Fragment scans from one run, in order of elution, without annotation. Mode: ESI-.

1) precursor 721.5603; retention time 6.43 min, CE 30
101.0241 3
113.0238 4
119.0349 4
125.0243 4
143.0351 3
161.0451 4
179.0563 5
235.0823 11
277.2175 54
287.0785 3
305.0880 4
397.1360 100
397.2581 3
415.1467 39

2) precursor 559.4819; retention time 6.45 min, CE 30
253.0931 12
277.2176 100

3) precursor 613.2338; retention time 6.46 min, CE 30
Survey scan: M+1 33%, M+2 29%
100.9337 86
116.9283 100
210.9649 27
224.9521 19
226.9643 33
242.9610 30
361.1526 27
387.1652 37
435.1878 50
577.2147 57
613.2336 26

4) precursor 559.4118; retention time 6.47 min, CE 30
253.0934 11
277.2176 100

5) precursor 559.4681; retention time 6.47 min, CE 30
253.0932 10
277.2176 100

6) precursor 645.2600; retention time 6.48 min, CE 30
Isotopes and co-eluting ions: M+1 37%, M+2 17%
100.9333 100
130.9438 93

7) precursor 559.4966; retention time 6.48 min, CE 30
253.0932 11
277.2175 100

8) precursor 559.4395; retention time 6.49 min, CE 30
253.0929 11
277.2176 100

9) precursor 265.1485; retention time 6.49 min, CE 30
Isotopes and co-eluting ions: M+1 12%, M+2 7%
265.1494 100

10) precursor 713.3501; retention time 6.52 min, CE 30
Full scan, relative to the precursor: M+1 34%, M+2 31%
279.2325 78
397.1347 100
415.1473 45
713.3570 70

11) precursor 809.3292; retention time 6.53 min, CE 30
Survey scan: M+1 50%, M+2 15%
100.9326 73
130.1528 5
130.9440 100
132.9417 6

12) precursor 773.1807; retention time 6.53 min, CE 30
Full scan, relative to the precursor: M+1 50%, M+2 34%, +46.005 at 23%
100.9332 59
130.9435 100
253.9663 4

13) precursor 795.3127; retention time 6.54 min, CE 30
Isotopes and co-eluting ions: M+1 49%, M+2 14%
116.9279 100
226.4129 4

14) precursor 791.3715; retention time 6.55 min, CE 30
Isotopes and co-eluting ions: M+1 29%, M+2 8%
112.9853 100
193.3134 6
397.1365 15

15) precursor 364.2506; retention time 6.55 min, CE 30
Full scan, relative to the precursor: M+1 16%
316.2257 100

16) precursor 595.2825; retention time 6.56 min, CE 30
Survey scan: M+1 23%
249.0621 50
277.2174 47
527.2896 100

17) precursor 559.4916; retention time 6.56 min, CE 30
253.0928 12
277.2175 100

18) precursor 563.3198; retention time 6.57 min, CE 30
277.2168 44
278.2208 100
279.2230 6
499.3271 4

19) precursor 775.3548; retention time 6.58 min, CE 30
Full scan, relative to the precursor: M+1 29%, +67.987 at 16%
100.9328 100
130.9427 52

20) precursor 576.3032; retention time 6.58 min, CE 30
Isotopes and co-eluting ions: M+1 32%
225.0077 100

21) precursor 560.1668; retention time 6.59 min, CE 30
253.0926 12
254.0962 6
277.2178 56
278.2211 100

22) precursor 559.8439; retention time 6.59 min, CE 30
253.0936 12
254.0965 5
277.2175 71
278.2210 100

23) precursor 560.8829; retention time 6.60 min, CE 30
253.0933 12
254.0949 5
255.0988 10
277.2179 100
278.2212 90
278.3362 3
279.2245 92

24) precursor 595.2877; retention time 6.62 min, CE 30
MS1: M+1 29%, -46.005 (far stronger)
249.0634 62
277.2164 49
527.2886 100

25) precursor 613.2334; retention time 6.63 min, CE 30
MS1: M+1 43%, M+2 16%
100.9335 58
116.9281 100
156.9596 22
184.9543 23
226.9654 19
277.2155 23
298.9855 46
361.1494 26
387.1640 32
415.1587 21
435.1851 92
487.1833 15
529.1909 17
577.2159 29

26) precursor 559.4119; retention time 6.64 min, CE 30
253.0929 10
277.2177 100

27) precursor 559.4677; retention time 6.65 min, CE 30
253.0932 10
277.2175 100

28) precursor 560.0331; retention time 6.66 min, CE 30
253.0927 10
254.0966 6
277.2177 56
278.2209 100

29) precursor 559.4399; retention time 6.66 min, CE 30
253.0932 11
277.2177 100

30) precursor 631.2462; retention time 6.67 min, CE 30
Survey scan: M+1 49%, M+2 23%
116.9277 100

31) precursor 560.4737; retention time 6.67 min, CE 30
253.0931 10
254.0963 6
277.2176 59
278.2210 100

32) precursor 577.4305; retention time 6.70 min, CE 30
122.9756 5
125.0242 7
134.9752 4
148.9911 7
152.9861 12
164.9861 24
182.9967 6
206.9971 13
225.0075 100
243.0184 11
277.2177 12
299.0446 21

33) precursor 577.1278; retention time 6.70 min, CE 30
122.9754 4
125.0240 8
134.9756 4
148.9913 6
152.9861 12
164.9862 24
182.9965 5
206.9966 12
225.0076 100
243.0178 10
277.2179 14
299.0445 24

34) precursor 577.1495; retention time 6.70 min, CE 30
122.9756 5
125.0240 7
148.9911 7
152.9858 14
164.9862 24
182.9970 4
206.9971 11
225.0076 100
243.0180 11
277.2173 12
299.0446 22
577.1490 16

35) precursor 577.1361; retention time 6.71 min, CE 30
122.9752 4
125.0242 7
148.9913 7
152.9861 12
164.9862 23
182.9968 5
206.9969 11
225.0076 100
243.0182 10
277.2176 13
299.0444 23

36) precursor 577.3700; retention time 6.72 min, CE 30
122.9758 4
125.0242 7
134.9757 4
148.9914 9
152.9860 13
164.9861 27
182.9964 4
206.9967 11
225.0076 100
243.0181 10
277.2177 14
299.0446 23

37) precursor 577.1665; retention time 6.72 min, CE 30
122.9756 4
125.0240 7
134.9751 3
148.9913 8
152.9858 12
164.9860 25
182.9971 5
206.9967 11
225.0076 100
243.0181 10
277.2175 13
299.0445 22
577.1739 7

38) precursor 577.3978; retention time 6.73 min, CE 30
122.9754 4
125.0242 7
134.9754 3
148.9911 8
152.9861 12
164.9862 26
182.9965 5
206.9970 11
225.0076 100
243.0184 10
277.2178 13
299.0445 21
577.3997 3

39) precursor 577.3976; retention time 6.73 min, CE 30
122.9754 5
125.0239 7
134.9753 4
148.9909 7
152.9861 11
164.9861 25
182.9968 6
206.9970 12
225.0075 100
243.0179 12
277.2173 14
299.0446 23
577.3990 3

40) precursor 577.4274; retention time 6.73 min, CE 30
122.9754 5
125.0242 7
134.9755 4
148.9912 8
152.9861 14
164.9861 25
182.9968 5
206.9969 11
225.0076 100
243.0180 9
277.2175 13
299.0446 23
577.4271 5

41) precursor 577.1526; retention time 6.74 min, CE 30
122.9755 4
125.0240 7
134.9754 4
148.9910 7
152.9860 12
164.9861 25
182.9968 5
206.9968 11
225.0076 100
243.0182 10
277.2176 12
299.0444 22
577.1547 5

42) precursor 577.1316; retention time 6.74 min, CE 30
122.9754 4
125.0241 7
134.9756 4
148.9912 7
152.9861 11
164.9862 26
182.9969 5
206.9972 11
225.0076 100
243.0180 10
277.2175 13
299.0447 22
577.1239 8

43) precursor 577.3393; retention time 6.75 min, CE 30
122.9752 4
125.0241 8
134.9758 4
148.9910 9
152.9859 13
164.9860 24
182.9967 6
206.9968 10
225.0076 100
243.0182 11
277.2172 12
299.0446 23

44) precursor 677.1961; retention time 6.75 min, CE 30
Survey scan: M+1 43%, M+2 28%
116.9279 81
152.9856 61
156.9603 45
164.9876 26
172.9541 32
225.0071 56
248.9189 37
277.2161 42
279.2336 51
280.9771 27
288.9129 25
577.2136 35
577.2723 27
677.1974 100

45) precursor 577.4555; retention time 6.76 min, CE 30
122.9755 5
125.0242 8
134.9751 4
148.9909 8
152.9861 14
164.9860 28
182.9968 6
206.9971 13
225.0076 100
243.0180 10
277.2179 13
299.0447 23
577.4570 5

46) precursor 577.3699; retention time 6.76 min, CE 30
122.9754 5
125.0243 7
134.9754 4
148.9911 7
152.9859 11
164.9861 26
182.9965 6
206.9965 11
225.0076 100
243.0180 11
277.2174 13
299.0446 22
577.3699 7

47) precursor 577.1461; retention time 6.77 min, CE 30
122.9755 4
125.0242 7
134.9755 4
148.9912 8
152.9861 13
164.9860 25
182.9964 5
206.9969 11
225.0076 100
243.0181 10
277.2177 13
299.0446 21

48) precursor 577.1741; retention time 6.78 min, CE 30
122.9757 4
125.0240 7
134.9757 4
148.9912 8
152.9861 13
164.9861 26
182.9967 5
206.9970 11
225.0076 100
243.0181 10
277.2174 12
299.0445 23
577.1670 8

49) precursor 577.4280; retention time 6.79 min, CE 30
122.9754 4
125.0242 7
134.9757 4
148.9909 8
152.9861 12
164.9861 25
182.9969 5
206.9967 10
225.0076 100
243.0182 10
277.2173 12
299.0445 22
577.4271 5

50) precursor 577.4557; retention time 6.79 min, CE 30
122.9753 5
125.0241 8
134.9757 4
148.9910 8
152.9860 13
164.9862 28
182.9966 5
206.9971 10
225.0076 100
243.0181 10
277.2177 13
299.0444 23
577.4573 7

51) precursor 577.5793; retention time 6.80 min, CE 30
122.9755 5
125.0241 8
134.9751 5
148.9913 8
152.9857 14
164.9861 27
182.9970 6
206.9972 11
225.0075 100
225.0905 3
243.0186 10
277.2174 14
299.0446 21

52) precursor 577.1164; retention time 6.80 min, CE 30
122.9753 4
125.0242 7
134.9755 3
148.9913 7
152.9862 12
164.9860 23
182.9966 5
206.9968 11
225.0076 100
243.0181 9
277.2176 12
299.0446 22

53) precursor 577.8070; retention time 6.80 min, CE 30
122.9760 5
125.0236 7
148.9914 7
152.9859 13
164.9861 21
165.9894 5
206.9969 10
225.0075 100
226.0112 30
243.0179 9
277.2175 6
278.2203 10
299.0445 22
300.0482 8

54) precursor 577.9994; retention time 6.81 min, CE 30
125.0238 8
148.9911 8
152.9862 16
164.9859 24
165.9890 5
182.9965 7
206.9968 11
225.0076 100
226.0105 34
243.0181 12
277.2178 7
278.2211 10
299.0451 19
300.0478 9

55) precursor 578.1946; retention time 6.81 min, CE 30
125.0241 6
148.9911 8
152.9859 14
164.9861 26
165.9893 6
206.9974 9
225.0076 100
226.0108 30
243.0188 11
277.2173 6
278.2216 10
299.0450 19
300.0482 10
578.1970 6

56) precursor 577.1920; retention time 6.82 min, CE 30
122.9755 4
125.0242 8
134.9753 4
148.9911 8
152.9863 12
164.9861 26
182.9969 5
206.9969 10
225.0077 100
243.0183 10
277.2173 13
299.0445 23

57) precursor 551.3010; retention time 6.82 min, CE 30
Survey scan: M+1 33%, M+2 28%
289.6543 100

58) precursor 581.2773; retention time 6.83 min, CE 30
134.9802 3
166.9832 5
227.0058 9
228.0072 6
265.2172 5
581.2745 100

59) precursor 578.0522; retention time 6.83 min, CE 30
125.0244 9
148.9913 7
152.9861 13
164.9862 27
165.9893 5
182.9973 6
206.9969 9
225.0076 100
226.0108 32
243.0185 9
277.2180 6
278.2199 9
299.0450 19
300.0476 10

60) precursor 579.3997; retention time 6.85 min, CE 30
125.0242 10
152.9855 13
154.9818 15
164.9862 19
165.9892 11
166.9825 28
208.9944 11
225.0078 82
226.0115 36
227.0052 100
277.2165 16
300.0476 14
301.0433 30
579.3948 17

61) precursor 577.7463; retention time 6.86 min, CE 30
122.9755 7
125.0243 9
148.9908 7
152.9857 17
164.9862 26
165.9881 5
206.9973 10
225.0075 100
226.0105 25
243.0188 5
277.2176 9
278.2203 7
299.0444 18
300.0466 6

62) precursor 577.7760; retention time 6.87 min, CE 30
125.0238 5
148.9911 6
152.9859 10
164.9863 25
165.9894 5
206.9959 8
225.0076 100
226.0112 24
243.0187 5
277.2188 5
278.2206 8
299.0441 19
300.0486 11

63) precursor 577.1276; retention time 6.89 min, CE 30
125.0240 7
134.9755 4
148.9912 8
152.9862 12
164.9861 26
206.9970 10
225.0076 100
243.0181 3
277.2174 11
299.0445 23

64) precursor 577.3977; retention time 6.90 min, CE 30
122.9754 4
125.0240 7
134.9753 5
148.9909 10
152.9860 13
164.9861 29
206.9970 11
225.0076 100
243.0181 3
277.2174 12
299.0446 26
577.4001 4

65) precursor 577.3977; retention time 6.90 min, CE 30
122.9751 3
125.0240 7
134.9753 5
148.9909 9
152.9860 11
164.9860 28
206.9967 11
225.0075 100
277.2173 11
299.0446 25

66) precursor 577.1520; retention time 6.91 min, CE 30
122.9756 3
125.0240 7
134.9756 5
148.9912 9
152.9860 11
164.9862 31
206.9969 10
225.0075 100
277.2175 12
299.0445 26
577.1453 24

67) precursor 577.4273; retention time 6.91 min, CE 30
125.0241 7
134.9754 5
148.9910 9
152.9862 10
164.9862 31
206.9970 11
225.0075 100
225.1013 5
277.2180 11
299.0446 26
577.4266 5

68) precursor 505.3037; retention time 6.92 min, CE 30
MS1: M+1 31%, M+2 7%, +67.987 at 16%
113.0238 14
249.0640 8
255.2330 100
267.0715 11
277.2182 13
505.3047 12

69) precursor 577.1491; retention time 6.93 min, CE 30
122.9754 4
125.0242 8
134.9754 5
148.9913 9
152.9860 11
164.9862 30
206.9972 12
225.0076 100
277.2175 11
299.0446 26

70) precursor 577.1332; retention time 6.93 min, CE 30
125.0240 7
134.9753 5
148.9912 7
152.9861 11
164.9861 29
206.9967 10
225.0075 100
277.2178 11
299.0448 27
577.1318 14

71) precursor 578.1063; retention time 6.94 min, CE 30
125.0246 9
148.9913 9
152.9861 9
164.9862 29
165.9892 6
206.9969 9
225.0075 100
226.0109 31
278.2208 7
299.0445 20
300.0479 11

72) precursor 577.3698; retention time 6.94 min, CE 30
125.0241 7
134.9754 5
148.9913 8
152.9860 11
164.9862 30
206.9966 10
225.0076 100
277.2175 11
299.0441 27

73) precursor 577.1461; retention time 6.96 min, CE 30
125.0241 8
134.9755 4
148.9912 9
152.9858 11
164.9860 29
206.9967 11
225.0076 100
277.2179 11
299.0445 27

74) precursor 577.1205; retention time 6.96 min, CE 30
125.0240 7
134.9755 4
148.9911 8
152.9860 10
164.9862 29
206.9969 10
225.0076 100
277.2175 10
299.0446 25

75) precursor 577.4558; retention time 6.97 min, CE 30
122.9758 4
125.0241 8
134.9756 7
148.9911 10
152.9859 13
164.9862 33
206.9972 11
225.0076 100
225.0972 4
277.2180 11
299.0445 25

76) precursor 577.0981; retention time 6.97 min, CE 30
125.0240 9
134.9755 4
148.9911 9
152.9863 11
164.9862 32
206.9968 10
225.0076 100
277.2173 11
299.0444 28

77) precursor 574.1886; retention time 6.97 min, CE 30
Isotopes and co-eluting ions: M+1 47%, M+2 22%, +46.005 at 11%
100.9333 24
164.9046 41
172.9545 34
178.8849 51
236.9263 38
400.2298 49
464.1218 30
465.1409 67
466.1464 33
483.1481 100
538.1697 52

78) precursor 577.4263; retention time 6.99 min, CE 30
125.0238 8
134.9752 4
148.9912 10
152.9860 11
164.9860 29
206.9965 9
225.0076 100
225.0983 5
277.2178 10
299.0447 26

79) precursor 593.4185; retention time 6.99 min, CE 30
152.9956 50
241.0121 44
277.2175 100
277.3087 3
315.0490 23
413.2110 10

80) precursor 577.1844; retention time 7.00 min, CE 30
125.0239 7
134.9756 4
148.9913 10
152.9864 11
164.9862 30
206.9968 10
225.0076 100
277.2181 11
299.0445 26
577.1807 9

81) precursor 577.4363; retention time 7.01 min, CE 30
125.0240 9
134.9751 7
148.9913 8
152.9862 10
164.9861 30
206.9968 10
225.0077 100
277.2173 10
299.0447 27
577.4391 18

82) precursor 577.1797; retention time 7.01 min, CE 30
125.0239 6
134.9752 4
148.9909 9
152.9865 11
164.9863 28
206.9967 10
225.0076 100
277.2177 10
299.0445 27
577.1825 8

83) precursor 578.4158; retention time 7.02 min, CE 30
122.9752 5
125.0248 10
134.9759 5
148.9912 6
152.9870 11
164.9859 35
165.9895 7
206.9969 11
225.0077 100
226.0113 38
278.2212 10
299.0435 21
300.0502 10

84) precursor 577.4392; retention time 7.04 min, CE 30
125.0244 8
148.9911 10
152.9862 13
164.9864 33
206.9967 12
225.0075 100
277.2186 11
299.0451 23
577.4467 12

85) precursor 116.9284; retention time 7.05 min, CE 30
100.9249 100

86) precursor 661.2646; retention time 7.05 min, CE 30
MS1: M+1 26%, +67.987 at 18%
152.9948 13
241.0124 11
255.2316 11
277.1696 7
277.2187 28
315.0499 8
413.2093 7
577.2720 7
593.2734 100

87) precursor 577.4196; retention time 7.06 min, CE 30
125.0236 9
148.9900 12
152.9867 10
164.9862 32
206.9962 10
225.0075 100
277.2195 9
299.0439 30
577.4151 12

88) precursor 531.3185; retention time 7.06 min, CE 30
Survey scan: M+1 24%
113.0217 7
178.8836 72
196.8978 12
281.2493 100
531.3218 20

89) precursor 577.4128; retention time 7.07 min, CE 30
125.0246 8
134.9747 6
148.9909 10
152.9856 10
164.9862 34
206.9964 7
225.0077 100
225.0970 4
277.2174 12
299.0443 26
409.2974 6
577.4120 28

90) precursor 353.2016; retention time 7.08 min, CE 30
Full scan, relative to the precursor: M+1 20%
122.9768 18
191.0570 25
277.3933 8
353.2009 100

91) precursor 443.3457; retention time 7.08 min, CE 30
110.9852 4
167.0118 8
177.1645 7
185.0222 14
203.1795 4
231.2110 23
257.1902 3
275.2020 100

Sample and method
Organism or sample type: Ipomoea batatas
Acquired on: Shimadzu LCMS-9030
Strain: Bellevue
Material: leaves
Method: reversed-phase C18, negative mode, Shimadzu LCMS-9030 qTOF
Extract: 80% methanol
Run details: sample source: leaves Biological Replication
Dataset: Metabolomic profiles of sweet potato (Ipomoea batatas) cultivars: Insights into biochemical differences
Accession: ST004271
